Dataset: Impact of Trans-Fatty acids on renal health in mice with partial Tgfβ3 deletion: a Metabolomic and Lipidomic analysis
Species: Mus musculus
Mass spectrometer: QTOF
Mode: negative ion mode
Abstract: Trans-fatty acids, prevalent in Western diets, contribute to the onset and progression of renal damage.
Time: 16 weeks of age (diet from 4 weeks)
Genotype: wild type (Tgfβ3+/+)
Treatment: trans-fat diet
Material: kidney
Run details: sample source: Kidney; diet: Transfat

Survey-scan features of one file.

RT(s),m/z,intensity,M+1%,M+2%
1746,392.884,1.2e3,-,-
1747,204.891,1.5e3,-,-
1747,236.947,1.1e3,-,-
1747,418.852,1.1e3,-,-
1747,371.003,1.0e3,-,-
1747,606.793,1.0e3,-,-
1748,219.951,2.0e3,-,-
1748,552.794,1.3e3,-,-
1748,88.934,1.2e3,-,-
1748,312.172,1.1e3,-,-
1748,688.954,9.9e2,-,-
1749,938.935,1.1e3,-,-
1749,562.970,1.0e3,-,-
1750,203.890,1.2e3,-,-
1750,534.808,1.0e3,-,-
1751,573.789,1.2e3,-,-
1751,556.809,1.1e3,-,-
1752,229.917,9.8e2,-,-
1752,512.976,9.7e2,-,-
1753,201.892,1.1e3,-,-
1753,724.951,1.0e3,-,-
1754,466.824,1.3e3,-,-
1754,234.913,1.1e3,-,-
1754,412.894,1.1e3,-,-
1754,144.922,1.0e3,-,-
1754,608.037,9.8e2,-,-
1755,134.988,1.3e3,-,-
1755,255.938,1.1e3,-,-
1755,205.984,9.9e2,-,-
1756,337.871,1.1e3,-,-
1756,328.843,1.0e3,-,-
1757,188.933,2.9e3,-,-
1757,470.839,1.1e3,-,-
1758,407.862,1.2e3,-,-
1758,604.800,1.0e3,-,-
1759,494.871,1.3e3,-,-
1759,294.883,1.2e3,-,-
1759,312.172,1.1e3,-,-
1759,121.030,1.1e3,-,-
1759,219.872,1.0e3,-,-
1760,329.958,1.2e3,-,-
1760,233.939,1.1e3,-,-
1760,712.959,1.0e3,-,-
1761,225.897,1.3e3,-,-
1761,152.978,1.0e3,-,-
1761,297.901,1.0e3,-,-
1762,365.888,1.2e3,-,-
1763,390.876,1.0e3,-,-
1764,188.946,2.0e3,-,-
1764,342.849,1.4e3,-,-
1764,412.892,9.9e2,-,-
1764,478.824,9.9e2,-,-
1765,730.050,1.5e3,-,-
1765,466.824,1.5e3,-,-
1765,128.932,1.1e3,-,-
1765,278.907,1.1e3,-,-
1766,250.982,1.4e3,-,-
1766,291.886,1.3e3,-,-
1766,367.902,1.1e3,-,-
1767,618.778,1.5e3,-,-
1767,276.897,1.4e3,-,-
1767,624.800,1.1e3,-,-
1767,96.939,1.1e3,-,-
1767,484.823,1.1e3,-,-
1767,148.948,1.1e3,-,-
1768,344.979,1.0e3,-,-
1770,129.976,1.1e3,-,-
1771,275.905,1.7e3,-,-
1772,480.880,1.5e3,-,-
1772,310.859,1.3e3,-,-
1772,56.944,9.9e2,-,-
1773,321.890,1.6e3,-,-
1773,670.778,1.0e3,-,-
1774,178.951,1.4e3,-,-
1774,116.928,1.2e3,-,-
1774,384.935,1.0e3,-,-
1774,297.901,1.0e3,-,-
1774,303.862,9.9e2,-,-
1774,352.925,9.7e2,-,-
1775,246.937,1.1e3,-,-
1775,148.941,1.1e3,-,-
1775,294.953,1.1e3,-,-
1776,732.047,1.3e3,-,-
1776,305.912,1.0e3,-,-
1776,363.925,1.0e3,-,-
1777,148.917,1.6e3,-,-
1777,879.086,1.0e3,-,-
1778,291.882,1.1e3,-,-
1778,474.191,9.8e2,-,-
1779,498.787,1.1e3,-,-
1779,525.772,1.0e3,-,-
1780,255.941,1.1e3,-,-
1780,602.793,1.1e3,-,-
1780,232.892,1.1e3,-,-
1780,662.964,1.0e3,-,-
1781,342.849,1.8e3,-,-
1781,219.871,1.2e3,-,-
1781,470.836,1.1e3,-,-
1782,194.951,1.0e3,-,-
1783,392.888,1.0e3,-,-
1785,225.897,1.1e3,-,-
1785,254.987,1.0e3,-,-
1786,607.039,1.4e3,-,-
1786,236.927,1.3e3,-,-
1786,376.950,1.3e3,-,-
1786,56.944,1.1e3,-,-
1787,236.948,1.3e3,-,-
1787,252.996,1.1e3,-,-
1788,268.897,1.7e3,-,-
1788,186.887,1.1e3,-,-
1788,731.050,1.0e3,-,-
1788,290.933,1.0e3,-,-
1789,157.931,1.1e3,-,-
1789,56.964,1.0e3,-,-
1789,260.863,1.0e3,-,-
1789,1028.123,9.8e2,-,-
1791,878.087,1.4e3,-,-
1791,270.974,1.0e3,-,-
1792,225.915,1.3e3,-,-
1792,498.786,1.0e3,-,-
1792,392.888,1.0e3,-,-
1793,236.929,1.2e3,-,-
1793,201.893,1.2e3,-,-
1793,233.937,1.2e3,-,-
1793,89.918,1.0e3,-,-
1795,278.906,1.2e3,-,-
1796,184.921,1.2e3,-,-
1796,512.972,9.8e2,-,-
1797,377.947,1.4e3,-,-
1797,342.849,1.1e3,-,-
1798,129.976,1.0e3,-,-
1798,205.984,1.0e3,-,-
1798,365.886,9.9e2,-,-
1799,592.834,1.1e3,-,-
1800,321.893,1.8e3,-,-
1800,466.826,1.3e3,-,-
1800,236.926,1.2e3,-,-
1800,262.910,1.2e3,-,-
1800,522.990,1.2e3,-,-
1801,164.837,1.3e3,-,-
1801,116.986,1.2e3,-,-
1801,376.946,1.2e3,-,-
1802,370.002,2.5e3,-,-
1802,489.827,1.4e3,-,-
1802,956.964,1.3e3,-,-
1802,467.916,1.0e3,-,-
1803,128.932,1.3e3,-,-
1803,686.757,1.0e3,-,-
1804,151.895,1.1e3,-,-
1804,470.838,1.0e3,-,-
1805,116.928,1.1e3,-,-
1805,239.947,1.0e3,-,-
1805,622.772,9.9e2,-,-
1807,412.893,1.3e3,-,-
1807,731.050,1.1e3,-,-
1810,148.917,1.4e3,-,-
1810,439.815,1.2e3,-,-
1810,148.945,1.1e3,-,-
1810,337.869,1.0e3,-,-
1810,304.983,9.8e2,-,-
1810,741.080,9.7e2,-,-
1811,219.951,2.0e3,-,-
1811,924.937,1.0e3,-,-
1811,392.883,9.7e2,-,-
1812,390.876,1.2e3,-,-
1813,440.886,1.4e3,-,-
1814,236.948,1.3e3,-,-
1814,523.988,1.1e3,-,-
1814,170.988,1.0e3,-,-
1814,828.094,9.8e2,-,-
1814,294.883,9.7e2,-,-
1815,170.871,2.3e3,-,-
1815,604.798,9.9e2,-,-
1815,318.891,9.8e2,-,-
1816,291.882,1.2e3,-,-
1816,371.901,1.0e3,-,-
1817,443.830,3.3e3,-,-
1818,815.099,9.7e2,-,-
1819,342.849,1.6e3,-,-
1819,234.912,1.2e3,-,-
1819,312.172,1.1e3,-,-
1820,321.893,1.4e3,-,-
1821,219.870,1.1e3,-,-
1821,254.987,9.8e2,-,-
1822,117.936,1.4e3,-,-
1822,293.878,1.3e3,-,-
1823,152.898,1.8e3,-,-
1823,484.828,1.1e3,-,-
1824,341.109,1.1e3,-,-
1824,362.944,9.7e2,-,-
1825,950.945,1.1e3,-,-
1826,447.973,2.7e3,-,-
1827,236.928,1.3e3,-,-
1827,93.035,1.2e3,-,-
1827,1028.121,9.8e2,-,-
1828,188.946,2.1e3,-,-
1828,476.831,1.4e3,-,-
1828,276.899,1.3e3,-,-
1829,376.949,1.4e3,-,-
1829,726.098,1.1e3,-,-
1829,688.760,1.1e3,-,-
1829,255.940,1.0e3,-,-
1829,467.916,1.0e3,-,-
1829,205.985,1.0e3,-,-
1829,776.960,1.0e3,-,-
1829,116.928,9.9e2,-,-
1830,123.005,1.6e3,-,-
1830,589.762,1.4e3,-,-
1830,365.889,1.3e3,-,-
1830,412.999,1.3e3,-,-
1830,352.924,1.2e3,-,-
1830,562.971,1.0e3,-,-
1831,258.983,1.2e3,-,-
1832,426.890,1.0e3,-,-
1832,297.901,1.0e3,-,-
1833,323.898,9.8e2,-,-
1834,219.951,2.0e3,-,-
1834,608.037,9.8e2,-,-
1835,301.932,1.5e3,-,-
1835,291.888,1.1e3,-,-
1835,416.848,1.1e3,-,-
1836,195.947,1.3e3,-,-
1836,681.058,1.2e3,-,-
1837,521.991,2.0e3,-,-
1837,880.085,1.3e3,-,-
1837,225.897,1.3e3,-,-
1838,219.966,2.1e3,-,-
1838,119.932,1.2e3,-,-
1838,556.813,1.1e3,-,-
1839,203.890,1.3e3,-,-
1840,194.951,1.2e3,-,-
1840,129.976,1.0e3,-,-
1841,592.045,1.3e3,-,-
1842,89.918,1.3e3,-,-
1842,162.933,1.2e3,-,-
1842,612.966,1.0e3,-,-
1842,157.931,9.9e2,-,-
1842,330.896,9.7e2,-,-
1843,451.969,1.5e3,-,-
1843,293.878,1.2e3,-,-
1844,310.964,1.9e3,-,-
1844,140.995,1.0e3,-,-
1844,484.827,9.8e2,-,-
1845,367.902,1.1e3,-,-
1846,178.953,1.2e3,-,-
1846,166.923,1.1e3,-,-
1846,148.947,1.0e3,-,-
1847,116.986,1.3e3,-,-
1847,152.979,1.0e3,-,-
1848,295.989,1.7e3,-,-
1848,465.919,1.3e3,-,-
1849,511.823,1.4e3,-,-
1849,267.934,1.4e3,-,-
1849,806.065,1.4e3,-,-
1849,166.866,1.1e3,-,-
1849,303.862,1.1e3,-,-
1849,276.900,1.0e3,-,-
1849,724.951,1.0e3,-,-
1849,337.871,1.0e3,-,-
1849,290.986,9.9e2,-,-
1850,449.971,1.6e3,-,-
1850,233.939,1.3e3,-,-
1850,392.884,1.2e3,-,-
1850,372.899,1.1e3,-,-
1850,217.952,1.0e3,-,-
1850,591.769,1.0e3,-,-
1851,205.983,1.0e3,-,-
1852,374.955,2.9e3,-,-
1852,216.873,1.1e3,-,-
1852,207.833,9.8e2,-,-
1854,116.986,1.3e3,-,-
1854,494.870,1.1e3,-,-
1855,371.002,9.8e2,-,-
1856,56.944,1.2e3,-,-
1856,738.949,1.2e3,-,-
1857,426.890,1.2e3,-,-
1857,444.012,1.2e3,-,-
1857,670.029,1.1e3,-,-
1858,459.002,2.7e3,-,-
1858,656.031,1.4e3,-,-
1858,552.794,1.3e3,-,-
1858,233.946,1.1e3,-,-
1858,393.172,9.9e2,-,-
1859,221.025,1.3e3,-,-
1859,342.851,1.2e3,-,-
1859,294.883,1.1e3,-,-
1859,879.087,1.0e3,-,-
1859,582.010,1.0e3,-,-
1860,355.029,3.0e3,-,-
1860,166.994,2.6e3,-,-
1861,308.906,1.1e3,-,-
1862,236.926,1.4e3,-,-
1862,88.933,9.9e2,-,-
1862,144.922,9.7e2,-,-
1863,219.951,1.8e3,-,-
1863,239.947,1.1e3,-,-
1863,448.975,1.1e3,-,-
1863,470.837,1.0e3,-,-
1864,299.935,3.0e3,-,-
1864,386.983,1.1e3,-,-
1865,533.020,1.7e3,-,-
1865,363.927,1.0e3,-,-
1866,340.985,1.5e3,-,-
1866,850.951,1.2e3,-,-
1866,652.081,1.1e3,-,-
1866,612.966,1.0e3,-,-
1866,738.763,9.9e2,-,-
1867,181.926,1.6e3,-,-
1867,534.019,1.3e3,-,-
1867,260.864,1.1e3,-,-
1867,223.947,1.0e3,-,-
1868,482.813,2.0e3,-,-
1869,336.875,3.0e3,-,-
1869,255.010,1.8e3,-,-
1869,89.918,1.1e3,-,-
1870,804.068,1.8e3,62,-
1870,186.886,1.1e3,-,-
1870,776.959,1.1e3,-,-
1871,329.030,2.5e3,-,-
1871,478.822,9.8e2,-,-
1872,384.863,1.2e3,-,-
1872,276.900,1.2e3,-,-
1872,494.871,1.1e3,-,-
1873,341.109,1.2e3,-,-
1874,838.942,1.1e3,-,-
1874,602.793,1.0e3,-,-
1874,924.937,1.0e3,-,-
1875,305.862,2.2e3,-,-
1875,342.846,1.1e3,-,-
1875,305.913,1.1e3,-,-
1876,291.884,1.2e3,-,-
1876,117.936,1.2e3,-,-
1877,205.984,1.1e3,-,-
1877,170.988,9.8e2,-,-
1878,288.936,3.2e3,-,-
1878,148.949,9.8e2,-,-
1878,538.808,9.7e2,-,-
1879,162.839,3.2e3,-,-
1879,321.893,1.3e3,-,-
1880,180.915,2.1e3,-,-
1880,96.939,1.3e3,-,-
1880,225.915,1.3e3,-,-
1880,416.849,1.1e3,-,-
1880,393.172,1.1e3,-,-
1880,726.098,1.0e3,-,-
1880,140.996,9.7e2,-,-
1881,1047.936,1.5e3,-,-
1881,452.849,1.1e3,-,-
1881,166.922,1.1e3,-,-
1881,221.025,1.1e3,-,-
1881,398.911,9.8e2,-,-
1882,505.802,1.7e3,-,-
1882,439.816,1.2e3,-,-
1883,950.945,1.1e3,-,-
1883,151.891,1.1e3,-,-
1883,225.025,1.0e3,-,-
1884,70.999,1.5e3,-,-
1884,246.935,1.3e3,-,-
1884,418.847,1.2e3,-,-
1884,128.932,1.1e3,-,-
1884,962.135,1.0e3,-,-
1885,134.865,2.4e3,-,-
1885,164.837,1.2e3,-,-
1885,618.774,1.1e3,-,-
1886,236.948,1.3e3,-,-
1886,412.894,1.1e3,-,-
1886,662.965,1.0e3,-,-
1886,116.928,9.9e2,-,-
1886,390.876,9.8e2,-,-
1886,344.979,9.8e2,-,-
1887,480.818,1.0e3,-,-
1888,305.914,1.2e3,-,-
1888,200.987,1.1e3,-,-
1888,815.099,9.8e2,-,-
1889,191.001,1.4e3,-,-
1889,119.932,1.3e3,-,-
1889,233.942,1.2e3,-,-
1889,88.934,1.1e3,-,-
1889,426.890,1.0e3,-,-
1889,670.778,1.0e3,-,-
1890,328.843,9.8e2,-,-
1891,184.921,1.1e3,-,-
1892,324.889,2.9e3,-,-
1892,311.961,1.1e3,-,-
1893,291.883,1.3e3,-,-
1893,466.826,1.3e3,-,-
1893,137.873,1.3e3,-,-
1893,386.982,1.0e3,-,-
1894,213.916,1.7e3,-,-
1894,276.898,1.4e3,-,-
1894,148.940,1.0e3,-,-
1895,421.840,1.9e3,-,-
1895,480.814,1.3e3,-,-
1895,312.172,1.2e3,-,-
1895,56.944,1.2e3,-,-
1895,219.871,1.1e3,-,-
1895,223.949,1.1e3,-,-
1895,412.999,1.1e3,-,-
1895,953.106,9.7e2,-,-
1896,219.951,1.8e3,-,-
